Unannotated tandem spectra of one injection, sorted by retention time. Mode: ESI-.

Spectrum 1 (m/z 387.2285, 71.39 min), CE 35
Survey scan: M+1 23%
mz=371.3674 y=4
mz=370.3502 y=6
mz=344.2370 y=11
mz=342.2368 y=5
mz=259.3124 y=4
mz=222.1625 y=100
mz=221.0809 y=92

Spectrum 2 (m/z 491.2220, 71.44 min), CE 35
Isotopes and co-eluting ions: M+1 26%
mz=473.2022 y=33
mz=457.0791 y=37
mz=456.0771 y=11
mz=455.3849 y=62
mz=454.2444 y=59
mz=447.1990 y=22
mz=445.2426 y=100
mz=395.3490 y=11
mz=362.4268 y=22
mz=361.1432 y=19
mz=293.1844 y=83
mz=283.1122 y=15
mz=259.1756 y=19
mz=249.1564 y=72
mz=247.0514 y=15
mz=231.1204 y=41
mz=217.2021 y=11
mz=178.9872 y=17

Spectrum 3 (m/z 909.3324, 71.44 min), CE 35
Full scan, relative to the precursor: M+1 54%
mz=893.4450 y=100
mz=892.4377 y=57
mz=875.5112 y=15
mz=874.4083 y=7
mz=863.3980 y=88
mz=862.3376 y=52
mz=769.4645 y=31
mz=768.4713 y=27
mz=735.2833 y=7
mz=734.4529 y=12
mz=733.6378 y=4
mz=729.4618 y=13
mz=728.3394 y=22
mz=715.3149 y=49
mz=714.3348 y=42
mz=713.3499 y=25
mz=712.2349 y=6
mz=700.4665 y=8

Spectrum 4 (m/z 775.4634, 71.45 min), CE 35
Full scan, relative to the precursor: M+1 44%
mz=757.2385 y=5
mz=748.7334 y=7
mz=731.5403 y=26
mz=729.5501 y=100
mz=728.2042 y=4
mz=716.1220 y=11
mz=679.4246 y=6
mz=677.9908 y=24
mz=637.6612 y=18
mz=628.8185 y=9
mz=616.4357 y=4
mz=611.1028 y=5
mz=545.2120 y=5
mz=516.8930 y=11
mz=491.0856 y=6
mz=409.0805 y=6
mz=394.0266 y=7
mz=254.2706 y=9

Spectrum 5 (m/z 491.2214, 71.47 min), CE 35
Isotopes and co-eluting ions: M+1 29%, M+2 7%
mz=473.3411 y=10
mz=457.3497 y=23
mz=455.2532 y=31
mz=454.2033 y=21
mz=445.3201 y=87
mz=413.3705 y=43
mz=362.3071 y=9
mz=361.2756 y=24
mz=328.3437 y=9
mz=293.1738 y=100
mz=283.0827 y=21
mz=249.0937 y=80
mz=247.2456 y=24
mz=231.0949 y=75
mz=213.0337 y=10
mz=197.0686 y=16
mz=179.1041 y=11
mz=152.9495 y=15

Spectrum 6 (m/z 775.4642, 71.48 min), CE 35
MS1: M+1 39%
mz=757.6435 y=14
mz=744.3338 y=10
mz=731.4233 y=45
mz=729.6075 y=100
mz=728.8814 y=51
mz=713.9792 y=11
mz=702.7726 y=13
mz=697.3448 y=14
mz=683.6588 y=14
mz=679.3841 y=20
mz=666.0556 y=19
mz=655.2628 y=31
mz=646.3926 y=11
mz=629.8725 y=16
mz=562.4902 y=10
mz=518.9629 y=47
mz=516.3896 y=14
mz=439.3822 y=14

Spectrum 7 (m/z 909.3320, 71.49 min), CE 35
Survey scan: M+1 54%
mz=893.3795 y=100
mz=892.3427 y=46
mz=875.3987 y=5
mz=874.3801 y=5
mz=863.4864 y=81
mz=862.4850 y=43
mz=861.3548 y=5
mz=769.4927 y=20
mz=768.3577 y=22
mz=757.5084 y=5
mz=735.2523 y=8
mz=734.2822 y=5
mz=729.3929 y=13
mz=728.3625 y=15
mz=715.4315 y=41
mz=714.3830 y=51
mz=713.3732 y=28
mz=712.3018 y=6

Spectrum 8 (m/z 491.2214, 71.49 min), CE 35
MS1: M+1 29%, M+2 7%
mz=471.5262 y=8
mz=460.4610 y=14
mz=458.3684 y=7
mz=456.2189 y=100
mz=455.2831 y=8
mz=454.1886 y=68
mz=448.3635 y=16
mz=446.3483 y=11
mz=445.4463 y=29
mz=413.4967 y=8
mz=404.3078 y=15
mz=362.3319 y=9
mz=294.0161 y=23
mz=280.2157 y=9
mz=250.0038 y=15
mz=249.2584 y=17
mz=230.8790 y=13
mz=179.1291 y=12

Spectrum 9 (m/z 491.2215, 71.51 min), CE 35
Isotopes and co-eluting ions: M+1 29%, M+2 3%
mz=474.3624 y=8
mz=461.2684 y=8
mz=458.2688 y=15
mz=456.3030 y=100
mz=454.3241 y=53
mz=448.1355 y=14
mz=446.2581 y=27
mz=445.3770 y=36
mz=360.2199 y=11
mz=294.2410 y=33
mz=293.1337 y=7
mz=250.0236 y=8
mz=248.9950 y=19
mz=248.0953 y=14
mz=247.1948 y=6
mz=231.9494 y=8
mz=231.0538 y=39
mz=196.9680 y=6

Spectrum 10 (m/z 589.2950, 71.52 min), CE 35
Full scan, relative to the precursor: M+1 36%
mz=571.4357 y=3
mz=481.1693 y=5
mz=460.1157 y=26
mz=373.3018 y=100
mz=249.1194 y=8
mz=215.0036 y=5

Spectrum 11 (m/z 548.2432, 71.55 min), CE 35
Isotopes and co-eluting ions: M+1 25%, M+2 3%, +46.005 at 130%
mz=530.1955 y=47
mz=520.2768 y=7
mz=514.2512 y=46
mz=512.2244 y=6
mz=504.3940 y=58
mz=502.4965 y=6
mz=474.5516 y=7
mz=472.2314 y=7
mz=470.2939 y=7
mz=418.3845 y=9
mz=395.3367 y=6
mz=385.3392 y=6
mz=382.1776 y=6
mz=372.8650 y=6
mz=306.1518 y=100
mz=288.1077 y=58
mz=254.2089 y=60
mz=178.9645 y=6

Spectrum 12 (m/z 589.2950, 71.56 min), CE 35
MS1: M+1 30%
mz=460.1091 y=11
mz=373.3616 y=100
mz=249.1280 y=4
mz=215.0862 y=7

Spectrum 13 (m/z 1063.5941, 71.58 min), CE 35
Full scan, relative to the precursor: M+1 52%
mz=1045.5754 y=16
mz=1017.2037 y=43
mz=949.9004 y=23
mz=924.9733 y=12
mz=917.9880 y=97
mz=903.2456 y=23
mz=900.2891 y=100
mz=838.1334 y=31
mz=807.3832 y=39
mz=801.4475 y=22
mz=783.3810 y=65
mz=313.1275 y=47

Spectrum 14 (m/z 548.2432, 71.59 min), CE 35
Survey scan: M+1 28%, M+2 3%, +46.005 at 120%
mz=531.1043 y=8
mz=530.3057 y=21
mz=526.3884 y=12
mz=514.2867 y=32
mz=504.2094 y=71
mz=502.3499 y=12
mz=496.5057 y=22
mz=472.4370 y=12
mz=470.0900 y=9
mz=442.3331 y=12
mz=432.1606 y=25
mz=419.3604 y=14
mz=306.2212 y=81
mz=288.1658 y=100
mz=254.0529 y=49
mz=210.0546 y=13
mz=181.1600 y=8
mz=179.1590 y=15

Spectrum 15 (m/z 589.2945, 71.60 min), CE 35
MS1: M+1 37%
mz=575.9235 y=3
mz=572.3348 y=4
mz=571.3400 y=3
mz=545.5526 y=4
mz=531.4838 y=3
mz=492.3650 y=4
mz=461.0722 y=24
mz=460.1019 y=10
mz=454.3188 y=3
mz=374.3087 y=100
mz=373.2670 y=59
mz=350.4210 y=6
mz=248.9974 y=3
mz=216.1389 y=5
mz=214.8013 y=4

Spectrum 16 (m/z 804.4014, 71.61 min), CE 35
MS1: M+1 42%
mz=794.9105 y=23
mz=787.3483 y=37
mz=786.2487 y=16
mz=785.6179 y=33
mz=767.3047 y=14
mz=760.3091 y=24
mz=758.4472 y=84
mz=732.8830 y=22
mz=721.9346 y=14
mz=715.6015 y=17
mz=710.4339 y=16
mz=687.1052 y=34
mz=683.6713 y=20
mz=675.3521 y=100
mz=561.9083 y=24
mz=526.1436 y=16
mz=472.4702 y=13
mz=397.0844 y=92

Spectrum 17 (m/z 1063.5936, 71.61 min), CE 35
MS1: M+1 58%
mz=967.0183 y=31
mz=945.1436 y=71
mz=934.4840 y=33
mz=900.4542 y=100
mz=888.2506 y=38
mz=833.6259 y=21
mz=820.9385 y=33
mz=703.2113 y=18
mz=499.2881 y=22

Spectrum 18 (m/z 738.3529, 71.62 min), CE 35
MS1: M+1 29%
mz=720.2617 y=100
mz=714.0630 y=16
mz=694.3148 y=69
mz=692.0590 y=36
mz=676.1034 y=23
mz=669.2363 y=16
mz=594.5683 y=35
mz=543.8159 y=25
mz=541.0555 y=17
mz=499.3646 y=29
mz=496.2606 y=18
mz=476.4127 y=25
mz=446.0134 y=22
mz=402.1326 y=26
mz=380.3218 y=59
mz=307.3616 y=70
mz=300.3561 y=17
mz=272.1392 y=17

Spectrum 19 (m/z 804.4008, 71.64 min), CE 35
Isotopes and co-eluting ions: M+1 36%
mz=760.5375 y=17
mz=758.6552 y=37
mz=742.2833 y=18
mz=735.5177 y=12
mz=702.7767 y=18
mz=698.9454 y=10
mz=675.2527 y=100
mz=673.4489 y=17
mz=666.2496 y=16
mz=618.2527 y=8
mz=532.3803 y=25
mz=474.4097 y=12
mz=443.1506 y=24
mz=415.1982 y=17
mz=397.2875 y=49
mz=344.9564 y=7
mz=312.1107 y=8
mz=301.1852 y=17

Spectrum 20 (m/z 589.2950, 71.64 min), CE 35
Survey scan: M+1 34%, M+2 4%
mz=572.3989 y=5
mz=571.2693 y=9
mz=544.1917 y=4
mz=510.3902 y=5
mz=461.2404 y=20
mz=459.9998 y=14
mz=399.3088 y=4
mz=374.3923 y=100
mz=373.2985 y=97
mz=301.9501 y=3
mz=249.1392 y=7
mz=230.9082 y=3
mz=215.1949 y=9

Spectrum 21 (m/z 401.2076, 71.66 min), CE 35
mz=383.2638 y=5
mz=357.3770 y=100
mz=314.3044 y=4
mz=274.2797 y=7
mz=272.2334 y=3
mz=203.0785 y=4

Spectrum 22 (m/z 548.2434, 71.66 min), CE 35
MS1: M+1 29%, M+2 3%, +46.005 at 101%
mz=534.1857 y=36
mz=531.6077 y=19
mz=517.5858 y=37
mz=515.3012 y=19
mz=513.2212 y=40
mz=505.5023 y=67
mz=503.3413 y=100
mz=473.0641 y=29
mz=454.3928 y=22
mz=428.5018 y=19
mz=375.1564 y=37
mz=367.3128 y=20
mz=341.3351 y=24
mz=307.2464 y=45
mz=306.3643 y=37
mz=290.8544 y=19
mz=281.2714 y=31
mz=185.1170 y=21

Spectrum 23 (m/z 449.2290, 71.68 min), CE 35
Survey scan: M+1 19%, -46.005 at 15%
mz=417.3419 y=38
mz=405.2955 y=50
mz=403.1905 y=3
mz=387.3282 y=6
mz=373.2533 y=10
mz=251.1310 y=4
mz=241.1469 y=100
mz=240.0238 y=10
mz=226.1632 y=17
mz=225.0574 y=8

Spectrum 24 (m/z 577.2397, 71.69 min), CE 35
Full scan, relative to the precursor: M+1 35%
mz=533.2769 y=23
mz=517.1935 y=100
mz=503.1411 y=3
mz=473.2636 y=12

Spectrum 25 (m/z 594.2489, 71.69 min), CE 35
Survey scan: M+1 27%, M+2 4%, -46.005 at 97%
mz=577.2740 y=11
mz=575.8864 y=8
mz=566.3779 y=4
mz=551.8837 y=4
mz=551.2531 y=100
mz=550.2183 y=14
mz=519.3943 y=21
mz=518.5700 y=19
mz=517.2478 y=11
mz=516.2936 y=12
mz=498.1469 y=6
mz=485.2996 y=4
mz=484.4563 y=6
mz=220.9886 y=5

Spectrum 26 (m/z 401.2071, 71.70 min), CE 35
mz=383.2901 y=4
mz=357.2837 y=100
mz=314.2684 y=5
mz=274.2924 y=5
mz=272.3024 y=4

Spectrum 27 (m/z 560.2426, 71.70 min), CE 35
mz=542.3798 y=79
mz=529.6171 y=22
mz=526.5372 y=99
mz=516.1771 y=100
mz=514.0652 y=94
mz=497.3060 y=33
mz=482.2259 y=25
mz=472.1127 y=31
mz=442.2629 y=59
mz=441.2391 y=37
mz=414.2759 y=44
mz=408.4014 y=22
mz=407.4207 y=25
mz=397.2425 y=49
mz=394.2068 y=42
mz=328.3386 y=30
mz=272.1633 y=42
mz=254.1769 y=61

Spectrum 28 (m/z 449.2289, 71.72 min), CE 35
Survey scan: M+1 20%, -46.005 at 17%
mz=417.3405 y=55
mz=405.3571 y=55
mz=387.2372 y=4
mz=373.3101 y=10
mz=250.9437 y=5
mz=241.1612 y=100
mz=240.0162 y=10
mz=226.1015 y=14
mz=225.1194 y=10
mz=182.0336 y=4

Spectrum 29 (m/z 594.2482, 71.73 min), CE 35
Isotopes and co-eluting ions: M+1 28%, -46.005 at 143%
mz=576.1321 y=8
mz=550.2474 y=100
mz=518.3045 y=45
mz=516.3986 y=16
mz=498.3683 y=5
mz=484.3762 y=10

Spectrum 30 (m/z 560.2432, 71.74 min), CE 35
mz=542.3491 y=83
mz=526.3273 y=77
mz=524.6383 y=18
mz=518.2244 y=16
mz=516.3415 y=100
mz=514.3207 y=36
mz=485.4495 y=17
mz=482.2060 y=83
mz=442.3729 y=16
mz=438.7067 y=17
mz=431.2157 y=37
mz=397.3569 y=39
mz=394.2358 y=21
mz=363.4030 y=27
mz=328.0429 y=27
mz=272.1672 y=20
mz=254.1738 y=29
mz=192.0052 y=19

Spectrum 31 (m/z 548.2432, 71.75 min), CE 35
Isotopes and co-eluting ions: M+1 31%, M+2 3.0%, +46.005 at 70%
mz=531.3656 y=27
mz=530.2173 y=15
mz=503.2487 y=100
mz=481.2986 y=25
mz=477.4178 y=11
mz=471.5655 y=15
mz=461.2169 y=37
mz=422.0090 y=21
mz=421.2086 y=16
mz=374.2152 y=19
mz=371.0676 y=14
mz=317.0215 y=11
mz=307.2269 y=68
mz=306.0399 y=81
mz=289.1185 y=33
mz=288.0868 y=46
mz=255.1286 y=18
mz=254.1096 y=32

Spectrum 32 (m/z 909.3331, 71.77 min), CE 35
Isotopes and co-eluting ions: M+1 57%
mz=891.3168 y=92
mz=873.3815 y=9
mz=861.4011 y=100
mz=848.4760 y=3
mz=767.4722 y=31
mz=766.7835 y=5
mz=733.4721 y=17
mz=727.3024 y=15
mz=715.3074 y=5
mz=713.3725 y=81
mz=712.5571 y=14
mz=699.5694 y=5
mz=537.5023 y=6
mz=518.3864 y=4

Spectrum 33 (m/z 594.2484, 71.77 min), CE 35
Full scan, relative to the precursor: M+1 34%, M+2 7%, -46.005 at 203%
mz=576.2603 y=20
mz=550.2910 y=100
mz=542.2485 y=10
mz=518.2989 y=46
mz=516.3390 y=30
mz=498.4915 y=10
mz=484.2960 y=8
mz=300.1750 y=3

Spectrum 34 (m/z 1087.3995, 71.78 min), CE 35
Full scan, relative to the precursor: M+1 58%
mz=1069.3964 y=100
mz=1068.7550 y=14
mz=1057.4512 y=53
mz=1051.3115 y=19
mz=1047.8848 y=4
mz=1039.4299 y=14
mz=1021.3306 y=3
mz=951.4817 y=3
mz=945.4033 y=11
mz=927.3296 y=5
mz=873.4833 y=19
mz=861.4578 y=10
mz=859.6047 y=6
mz=653.0095 y=5

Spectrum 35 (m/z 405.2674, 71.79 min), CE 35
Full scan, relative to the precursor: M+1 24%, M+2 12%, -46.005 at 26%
mz=387.3853 y=16
mz=361.3706 y=17
mz=359.3090 y=100
mz=322.3405 y=10

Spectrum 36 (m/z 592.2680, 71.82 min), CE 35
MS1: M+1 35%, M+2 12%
mz=574.3395 y=32
mz=564.4323 y=33
mz=558.5370 y=35
mz=546.3248 y=22
mz=540.3464 y=32
mz=532.0939 y=19
mz=530.4719 y=16
mz=528.2880 y=25
mz=520.3649 y=14
mz=497.4805 y=14
mz=496.4042 y=14
mz=486.4094 y=14
mz=482.2224 y=10
mz=448.7261 y=10
mz=384.0746 y=11
mz=350.1860 y=100
mz=331.9821 y=48
mz=298.2283 y=42

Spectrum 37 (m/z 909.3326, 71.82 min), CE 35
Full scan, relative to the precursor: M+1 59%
mz=891.5357 y=88
mz=890.8204 y=7
mz=878.2966 y=7
mz=877.5275 y=4
mz=873.5094 y=25
mz=865.1754 y=6
mz=861.4630 y=100
mz=848.2684 y=12
mz=767.4625 y=27
mz=745.0031 y=5
mz=733.3760 y=13
mz=727.4519 y=23
mz=715.2792 y=7
mz=713.4553 y=86
mz=712.5572 y=23
mz=699.3398 y=8
mz=575.2190 y=3
mz=521.3311 y=3

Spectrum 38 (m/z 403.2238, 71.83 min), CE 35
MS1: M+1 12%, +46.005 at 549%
mz=385.3893 y=3
mz=359.3069 y=100
mz=357.2523 y=12
mz=341.2704 y=3
mz=339.3425 y=5
mz=276.2813 y=5
mz=274.2500 y=4
mz=205.1395 y=6
mz=153.1037 y=3

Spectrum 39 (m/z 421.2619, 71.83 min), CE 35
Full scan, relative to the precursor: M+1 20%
mz=403.2235 y=30
mz=391.2180 y=8
mz=385.2741 y=7
mz=378.0355 y=5
mz=377.2284 y=39
mz=375.4510 y=55
mz=374.8377 y=47
mz=359.2667 y=16
mz=357.3911 y=100
mz=349.3155 y=8
mz=341.3707 y=9
mz=339.3062 y=48
mz=325.3748 y=60
mz=301.2662 y=5
mz=240.9902 y=12
mz=218.8631 y=6
mz=208.1255 y=7
mz=204.1674 y=5

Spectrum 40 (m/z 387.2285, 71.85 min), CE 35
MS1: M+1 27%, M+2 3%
mz=369.2762 y=10
mz=343.3046 y=56
mz=341.2237 y=38
mz=326.3660 y=6
mz=325.3677 y=3
mz=300.2758 y=12
mz=272.2727 y=5
mz=260.2551 y=12
mz=258.2216 y=100
mz=257.2768 y=9
mz=241.2965 y=5
mz=231.1956 y=6
mz=221.1691 y=22
mz=215.2027 y=4
mz=192.2143 y=4
mz=189.1263 y=20

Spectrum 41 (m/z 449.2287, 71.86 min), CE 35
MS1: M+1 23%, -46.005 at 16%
mz=432.2197 y=7
mz=418.3443 y=59
mz=417.3059 y=12
mz=414.1973 y=7
mz=406.3112 y=46
mz=405.2727 y=7
mz=387.2675 y=5
mz=374.4228 y=6
mz=373.2000 y=5
mz=333.1012 y=3
mz=253.2834 y=4
mz=242.1748 y=62
mz=241.0730 y=100
mz=239.9865 y=4
mz=227.0684 y=6
mz=226.1028 y=19
mz=225.0475 y=12
mz=182.0366 y=6

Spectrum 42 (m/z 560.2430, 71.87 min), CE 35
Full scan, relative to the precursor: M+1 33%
mz=543.2188 y=86
mz=529.0936 y=32
mz=527.1979 y=100
mz=525.2448 y=29
mz=517.4722 y=30
mz=515.2740 y=45
mz=511.4060 y=45
mz=509.3516 y=43
mz=469.1257 y=21
mz=409.1971 y=25
mz=398.2147 y=34
mz=395.3298 y=30
mz=388.1361 y=24
mz=352.0641 y=24
mz=290.2622 y=18
mz=272.1033 y=28
mz=255.0172 y=37
mz=254.1572 y=58

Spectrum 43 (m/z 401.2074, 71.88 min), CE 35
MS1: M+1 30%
mz=385.2711 y=4
mz=359.2673 y=100
mz=357.2191 y=9
mz=339.2575 y=7
mz=276.2899 y=6
mz=274.2368 y=4

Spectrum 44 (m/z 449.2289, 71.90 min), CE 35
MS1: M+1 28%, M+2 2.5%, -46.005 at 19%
mz=432.3072 y=7
mz=431.4027 y=9
mz=418.3686 y=76
mz=417.4843 y=25
mz=414.1464 y=4
mz=406.4656 y=31
mz=405.4036 y=11
mz=387.3628 y=5
mz=373.4330 y=5
mz=242.0145 y=52
mz=241.0860 y=100
mz=239.9703 y=4
mz=227.0930 y=5
mz=226.0892 y=9
mz=224.9490 y=8
mz=181.9721 y=4

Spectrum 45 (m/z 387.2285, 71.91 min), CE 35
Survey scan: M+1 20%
mz=373.2180 y=5
mz=371.3979 y=12
mz=344.3199 y=47
mz=343.2861 y=50
mz=342.1996 y=14
mz=327.3448 y=5
mz=301.2674 y=15
mz=273.3271 y=7
mz=261.2799 y=9
mz=260.3178 y=7
mz=259.2284 y=100
mz=258.2055 y=82
mz=242.2592 y=6
mz=241.2826 y=6
mz=222.0435 y=7
mz=190.1884 y=13
mz=189.1179 y=20
mz=167.0544 y=5

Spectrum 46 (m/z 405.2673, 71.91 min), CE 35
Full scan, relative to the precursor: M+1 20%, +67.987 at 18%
mz=387.2611 y=13
mz=361.4117 y=10
mz=359.3443 y=100

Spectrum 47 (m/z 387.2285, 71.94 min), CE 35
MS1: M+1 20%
mz=371.2716 y=8
mz=370.3601 y=13
mz=344.3027 y=71
mz=343.3371 y=48
mz=342.1738 y=12
mz=327.3121 y=9
mz=325.3996 y=6
mz=301.3663 y=14
mz=300.3157 y=15
mz=273.3393 y=7
mz=261.3024 y=7
mz=260.3033 y=8
mz=259.2637 y=98
mz=258.1834 y=100
mz=257.2126 y=8
mz=222.1409 y=6
mz=190.2090 y=15
mz=189.2311 y=20

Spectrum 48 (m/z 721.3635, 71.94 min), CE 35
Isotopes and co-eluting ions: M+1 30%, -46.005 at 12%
mz=716.5761 y=14
mz=703.7529 y=13
mz=703.1262 y=14
mz=702.1074 y=6
mz=689.9471 y=9
mz=675.3266 y=100
mz=674.6817 y=38
mz=661.3182 y=17
mz=659.3293 y=7
mz=631.3417 y=11
mz=625.1233 y=6
mz=521.6000 y=20
mz=482.3536 y=6
mz=459.2009 y=4
mz=397.2420 y=15
mz=373.3416 y=8
mz=338.3591 y=8
mz=255.3093 y=70

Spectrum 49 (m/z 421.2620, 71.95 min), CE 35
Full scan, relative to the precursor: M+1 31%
mz=403.2197 y=53
mz=389.2299 y=23
mz=378.1853 y=7
mz=377.2829 y=36
mz=375.2160 y=100
mz=373.2039 y=13
mz=359.3625 y=20
mz=357.4037 y=79
mz=343.3269 y=12
mz=339.2988 y=43
mz=229.1798 y=5
mz=227.2397 y=6
mz=216.8962 y=13
mz=209.1895 y=8
mz=192.9979 y=8
mz=184.9980 y=10
mz=163.0652 y=7
mz=138.1539 y=5

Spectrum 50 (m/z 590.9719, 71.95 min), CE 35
mz=573.4335 y=12
mz=572.8179 y=39
mz=554.3543 y=13
mz=547.3443 y=15
mz=545.4378 y=24
mz=544.2960 y=9
mz=529.8252 y=6
mz=528.9179 y=10
mz=522.8110 y=5
mz=509.0877 y=20
mz=503.2629 y=4
mz=487.2281 y=7
mz=486.5812 y=4
mz=481.1382 y=100
mz=456.4256 y=5
mz=445.2327 y=4
mz=427.4457 y=11
mz=374.4014 y=8

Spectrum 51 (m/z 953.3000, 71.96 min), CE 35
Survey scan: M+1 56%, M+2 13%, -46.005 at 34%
mz=938.4189 y=4
mz=935.2347 y=15
mz=909.6731 y=5
mz=908.7415 y=4
mz=907.8923 y=3
mz=833.2611 y=24
mz=815.9530 y=5
mz=815.3007 y=100
mz=789.3950 y=10
mz=787.1871 y=21
mz=771.5683 y=5
mz=758.0847 y=4
mz=680.6534 y=4
mz=651.2709 y=4
mz=558.4553 y=4

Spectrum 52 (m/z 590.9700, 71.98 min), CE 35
mz=573.6379 y=4
mz=572.6010 y=54
mz=547.4256 y=16
mz=545.5135 y=10
mz=543.9004 y=8
mz=528.9201 y=15
mz=511.3384 y=7
mz=509.0516 y=22
mz=487.0698 y=4
mz=481.0280 y=100
mz=457.2586 y=5
mz=441.3892 y=4
mz=415.4789 y=6
mz=393.2039 y=4
mz=373.7278 y=7
mz=350.4163 y=6
mz=289.0889 y=9
mz=255.2499 y=5

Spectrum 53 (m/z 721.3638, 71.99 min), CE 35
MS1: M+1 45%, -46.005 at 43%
mz=703.1477 y=21
mz=693.1664 y=9
mz=676.8486 y=33
mz=675.2525 y=100
mz=661.8750 y=8
mz=647.7043 y=14
mz=645.5661 y=8
mz=621.3134 y=17
mz=620.6434 y=8
mz=587.4092 y=7
mz=553.4604 y=11
mz=535.9077 y=7
mz=517.0443 y=13
mz=483.3261 y=18
mz=465.2813 y=29
mz=415.2709 y=8
mz=397.3498 y=9
mz=267.0547 y=9

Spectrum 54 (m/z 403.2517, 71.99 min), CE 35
mz=385.2893 y=3
mz=359.3471 y=100
mz=357.3222 y=11
mz=339.2395 y=9
mz=276.2484 y=9
mz=274.2271 y=4

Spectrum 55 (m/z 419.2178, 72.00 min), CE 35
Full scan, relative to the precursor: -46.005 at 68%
mz=413.4545 y=4
mz=401.4215 y=8
mz=387.4333 y=5
mz=375.3246 y=100
mz=373.2390 y=17
mz=357.2832 y=22
mz=355.1781 y=12
mz=292.3272 y=4
mz=280.8595 y=4
mz=274.3095 y=3
mz=273.1584 y=3
mz=249.2355 y=3
mz=247.0885 y=11
mz=225.1070 y=3
mz=223.0111 y=9
mz=203.2088 y=3
mz=145.0633 y=4

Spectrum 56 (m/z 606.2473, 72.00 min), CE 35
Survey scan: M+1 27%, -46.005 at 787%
mz=588.4597 y=36
mz=587.8159 y=8
mz=572.3546 y=3
mz=570.0897 y=4
mz=564.2388 y=18
mz=562.2935 y=100
mz=554.3375 y=7
mz=546.2845 y=10
mz=544.2894 y=10
mz=528.3223 y=39
mz=510.3817 y=7
mz=453.2585 y=3
mz=427.4628 y=4
mz=402.4090 y=10
mz=270.0635 y=8
mz=269.0430 y=12

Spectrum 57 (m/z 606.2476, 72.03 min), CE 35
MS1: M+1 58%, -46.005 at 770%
mz=588.3029 y=31
mz=572.3510 y=4
mz=570.5255 y=3
mz=564.0714 y=21
mz=562.3736 y=100
mz=546.2701 y=15
mz=544.4304 y=6
mz=528.3806 y=49
mz=510.2082 y=8
mz=484.4547 y=4
mz=474.2359 y=4
mz=466.4468 y=4
mz=402.3544 y=7
mz=269.9083 y=6
mz=269.1883 y=10

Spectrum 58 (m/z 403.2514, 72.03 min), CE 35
mz=359.2944 y=100
mz=357.1990 y=11
mz=339.3245 y=8
mz=276.2927 y=9

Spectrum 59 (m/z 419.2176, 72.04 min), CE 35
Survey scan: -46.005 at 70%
mz=401.2440 y=22
mz=376.0633 y=6
mz=375.3055 y=100
mz=373.2592 y=22
mz=357.2796 y=56
mz=355.2849 y=12
mz=331.0661 y=6
mz=290.3277 y=6
mz=274.2643 y=5
mz=247.1604 y=27
mz=235.2177 y=4
mz=225.1332 y=4
mz=223.1599 y=8
mz=207.1032 y=8
mz=196.9484 y=4
mz=163.8985 y=6
mz=145.0977 y=3

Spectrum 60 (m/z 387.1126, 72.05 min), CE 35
mz=369.3253 y=6
mz=343.2769 y=62
mz=341.3055 y=17
mz=325.3399 y=4
mz=300.3649 y=14
mz=260.3052 y=14
mz=258.2092 y=100
mz=241.2453 y=7
mz=231.2657 y=6
mz=215.2268 y=4
mz=192.0931 y=4
mz=189.1604 y=21
mz=167.1230 y=3

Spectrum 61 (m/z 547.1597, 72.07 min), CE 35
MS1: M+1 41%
mz=529.4253 y=11
mz=515.5229 y=4
mz=511.3184 y=9
mz=503.3852 y=7
mz=501.2180 y=10
mz=493.9937 y=6
mz=483.0751 y=6
mz=369.1011 y=100
mz=353.1828 y=22
mz=341.0268 y=6
mz=325.2433 y=40
mz=310.1085 y=10
mz=297.2161 y=4
mz=283.2411 y=4
mz=270.1743 y=18
mz=192.0925 y=18
mz=177.9338 y=6
mz=177.0382 y=12

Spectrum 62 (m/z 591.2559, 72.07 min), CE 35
mz=575.5402 y=5
mz=572.9152 y=38
mz=569.6373 y=5
mz=559.2132 y=13
mz=558.5204 y=5
mz=556.4772 y=5
mz=546.8000 y=6
mz=545.2121 y=32
mz=531.1822 y=10
mz=529.2931 y=13
mz=528.4872 y=9
mz=513.3992 y=5
mz=509.1591 y=27
mz=501.3951 y=8
mz=486.9601 y=11
mz=481.0722 y=100
mz=351.2070 y=6
mz=331.1737 y=5

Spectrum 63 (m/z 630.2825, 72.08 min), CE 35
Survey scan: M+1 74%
mz=615.3826 y=4
mz=614.4800 y=5
mz=612.2590 y=23
mz=599.4749 y=6
mz=592.5111 y=13
mz=587.0712 y=9
mz=585.3871 y=9
mz=583.7488 y=10
mz=560.9532 y=10
mz=491.1324 y=6
mz=476.4349 y=4
mz=359.1964 y=6
mz=357.3055 y=21
mz=272.2092 y=100
mz=254.1024 y=21
mz=228.1736 y=5
mz=210.1469 y=8
mz=184.9420 y=4

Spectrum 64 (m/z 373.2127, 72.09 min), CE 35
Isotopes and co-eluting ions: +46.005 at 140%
mz=356.7787 y=14
mz=355.4266 y=73
mz=354.8202 y=31
mz=329.1728 y=25
mz=311.3714 y=4
mz=309.1996 y=6
mz=298.0076 y=3
mz=288.2133 y=4
mz=287.2475 y=3
mz=273.2207 y=3
mz=258.1260 y=4
mz=248.2242 y=4
mz=245.1308 y=5
mz=242.9586 y=3
mz=207.0241 y=100
mz=170.9863 y=7

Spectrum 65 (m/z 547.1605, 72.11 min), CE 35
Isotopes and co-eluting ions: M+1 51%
mz=529.1683 y=15
mz=515.5844 y=6
mz=503.4537 y=5
mz=475.3284 y=5
mz=371.1641 y=4
mz=369.2566 y=100
mz=353.2767 y=21
mz=341.2559 y=10
mz=325.2208 y=58
mz=309.9930 y=9
mz=297.2521 y=6
mz=295.1528 y=6
mz=294.3141 y=13
mz=270.1422 y=38
mz=193.1624 y=7
mz=191.9176 y=15
mz=177.0912 y=13
mz=162.1164 y=5

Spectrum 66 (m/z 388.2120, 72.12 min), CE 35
mz=370.3312 y=8
mz=369.2881 y=5
mz=344.2986 y=34
mz=343.3156 y=57
mz=326.3738 y=5
mz=301.3589 y=5
mz=300.2797 y=27
mz=272.2721 y=6
mz=261.2710 y=4
mz=260.2625 y=9
mz=259.2451 y=28
mz=258.2195 y=100
mz=241.2163 y=6
mz=231.2787 y=5
mz=222.0782 y=47
mz=215.2211 y=4
mz=190.2106 y=4
mz=189.1666 y=20

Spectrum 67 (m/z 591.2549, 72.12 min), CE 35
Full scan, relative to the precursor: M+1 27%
mz=573.5458 y=10
mz=572.7966 y=21
mz=570.5013 y=3
mz=563.1506 y=3
mz=555.3423 y=10
mz=547.1133 y=10
mz=545.4019 y=22
mz=529.0032 y=15
mz=508.9608 y=13
mz=506.9988 y=9
mz=503.2835 y=9
mz=481.1165 y=100
mz=472.8224 y=14
mz=443.1797 y=3
mz=405.1307 y=12
mz=379.3920 y=4
mz=376.3196 y=4
mz=349.7273 y=3

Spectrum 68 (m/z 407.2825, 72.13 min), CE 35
mz=389.3401 y=100
mz=379.3049 y=4
mz=361.3825 y=33
mz=343.2541 y=16
mz=329.3760 y=3
mz=312.0826 y=9
mz=310.9628 y=17

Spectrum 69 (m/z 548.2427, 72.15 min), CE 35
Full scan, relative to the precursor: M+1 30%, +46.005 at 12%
mz=530.6954 y=8
mz=530.0170 y=8
mz=516.2639 y=8
mz=514.2448 y=8
mz=512.2025 y=12
mz=504.4410 y=16
mz=502.2645 y=16
mz=370.1955 y=85
mz=368.9771 y=39
mz=353.0555 y=14
mz=341.1946 y=11
mz=326.2023 y=16
mz=325.1306 y=20
mz=306.2507 y=100
mz=288.1293 y=48
mz=254.2157 y=26
mz=192.0075 y=14
mz=175.0384 y=9

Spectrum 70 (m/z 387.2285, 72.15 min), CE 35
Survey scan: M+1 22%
mz=371.2215 y=5
mz=370.3076 y=16
mz=369.3909 y=7
mz=344.2881 y=38
mz=343.3221 y=67
mz=326.3930 y=7
mz=300.2821 y=39
mz=261.2869 y=4
mz=260.2285 y=12
mz=259.2242 y=30
mz=258.2153 y=100
mz=241.1411 y=4
mz=222.0674 y=88
mz=215.1336 y=4
mz=204.0007 y=5
mz=192.1361 y=3
mz=190.1909 y=4
mz=189.1623 y=20

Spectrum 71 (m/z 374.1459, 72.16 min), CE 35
mz=358.3694 y=9
mz=356.1874 y=21
mz=355.3403 y=88
mz=338.7220 y=13
mz=337.1941 y=12
mz=330.1875 y=12
mz=311.2593 y=8
mz=306.0784 y=8
mz=302.3264 y=15
mz=294.2264 y=58
mz=291.1394 y=100
mz=227.1591 y=9
mz=211.1861 y=13
mz=209.0757 y=34
mz=208.1097 y=14
mz=207.1442 y=30
mz=170.9347 y=12
mz=162.0791 y=14

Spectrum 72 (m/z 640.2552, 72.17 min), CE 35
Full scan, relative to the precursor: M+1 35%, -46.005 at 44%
mz=622.3167 y=100
mz=608.2706 y=28
mz=595.9412 y=43
mz=578.2238 y=19
mz=564.4596 y=53
mz=563.8290 y=35
mz=546.5154 y=56
mz=545.7997 y=44
mz=530.5021 y=24
mz=520.3272 y=100
mz=506.0226 y=19
mz=486.2475 y=84
mz=468.4844 y=57
mz=367.4173 y=19
mz=359.2936 y=19
mz=356.3681 y=22
mz=320.2629 y=19
mz=306.2491 y=26

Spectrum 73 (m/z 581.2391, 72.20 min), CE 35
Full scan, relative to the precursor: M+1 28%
mz=537.4154 y=100
mz=536.8079 y=5
mz=493.4566 y=28

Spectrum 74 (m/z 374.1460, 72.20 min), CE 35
mz=360.1264 y=8
mz=356.4057 y=52
mz=355.3212 y=88
mz=338.3106 y=8
mz=329.9648 y=15
mz=322.0416 y=13
mz=310.1679 y=10
mz=302.2548 y=11
mz=301.3038 y=9
mz=294.2723 y=76
mz=292.2580 y=25
mz=291.1858 y=100
mz=271.0432 y=13
mz=245.1252 y=8
mz=227.0904 y=9
mz=211.1964 y=18
mz=172.0024 y=7
mz=161.8952 y=7

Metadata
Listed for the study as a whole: Petroselinum crispum, blank sample
Acquired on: LTQ-FT (Thermo Fisher Scientific)
Sample: treatment: cultivation shelf grown; cultivar: Paramount; tissue: root; organism: Petroselinum crispum
Dataset: LC-MS analysis of parsley
